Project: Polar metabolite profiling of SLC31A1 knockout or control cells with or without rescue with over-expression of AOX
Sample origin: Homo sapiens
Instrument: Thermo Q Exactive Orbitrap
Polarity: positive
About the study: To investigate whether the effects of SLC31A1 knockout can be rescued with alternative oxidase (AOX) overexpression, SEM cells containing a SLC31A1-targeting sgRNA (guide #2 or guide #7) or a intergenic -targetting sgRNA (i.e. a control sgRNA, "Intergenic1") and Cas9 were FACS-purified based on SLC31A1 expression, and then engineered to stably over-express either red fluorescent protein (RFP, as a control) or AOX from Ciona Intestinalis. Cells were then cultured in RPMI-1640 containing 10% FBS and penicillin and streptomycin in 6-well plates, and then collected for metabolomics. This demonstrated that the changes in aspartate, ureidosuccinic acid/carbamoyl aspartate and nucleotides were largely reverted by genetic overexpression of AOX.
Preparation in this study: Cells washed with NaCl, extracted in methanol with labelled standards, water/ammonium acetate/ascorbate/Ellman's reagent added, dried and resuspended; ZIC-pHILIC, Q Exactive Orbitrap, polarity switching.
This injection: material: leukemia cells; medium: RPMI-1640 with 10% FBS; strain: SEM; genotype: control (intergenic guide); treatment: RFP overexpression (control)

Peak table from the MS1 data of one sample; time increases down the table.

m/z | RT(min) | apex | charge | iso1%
255.097 | 3.14 | 1.2e5 | - | -
217.071 | 3.14 | 1.1e5 | - | -
911.848 | 3.14 | 1.0e5 | - | -
327.118 | 3.14 | 9.4e4 | - | -
599.056 | 3.14 | 9.4e4 | - | -
548.010 | 3.14 | 6.9e4 | - | -
267.098 | 3.14 | 6.3e4 | - | -
97.652 | 3.14 | 5.0e4 | - | -
136.076 | 3.14 | 4.2e4 | - | -
180.175 | 3.14 | 4.1e4 | - | -
311.073 | 3.16 | 2.4e5 | - | -
523.955 | 3.16 | 1.9e5 | 1 | 25
907.886 | 3.16 | 1.0e5 | - | -
912.842 | 3.16 | 9.7e4 | - | -
882.867 | 3.16 | 7.3e4 | - | -
211.071 | 3.16 | 7.1e4 | - | -
121.040 | 3.16 | 6.8e4 | - | -
252.109 | 3.16 | 5.7e4 | - | -
199.108 | 3.16 | 5.5e4 | - | -
313.176 | 3.16 | 4.8e4 | - | -
183.077 | 3.19 | 1.7e5 | - | -
208.108 | 3.19 | 8.1e4 | - | -
153.066 | 3.19 | 8.1e4 | - | -
97.102 | 3.19 | 7.8e4 | - | -
287.124 | 3.19 | 5.5e4 | - | -
422.977 | 3.19 | 4.9e4 | - | -
369.091 | 3.19 | 4.4e4 | - | -
147.077 | 3.19 | 4.3e4 | - | -
239.175 | 3.19 | 4.2e4 | - | -
528.911 | 3.19 | 4.1e4 | - | -
781.586 | 3.19 | 4.0e4 | - | -
326.253 | 3.19 | 3.9e4 | - | -
290.087 | 3.21 | 2.2e5 | - | -
302.050 | 3.21 | 1.4e5 | - | -
124.039 | 3.21 | 1.1e5 | - | -
139.050 | 3.21 | 1.0e5 | - | -
385.048 | 3.21 | 5.6e4 | - | -
268.118 | 3.21 | 5.6e4 | - | -
169.061 | 3.21 | 5.5e4 | - | -
475.011 | 3.21 | 5.1e4 | - | -
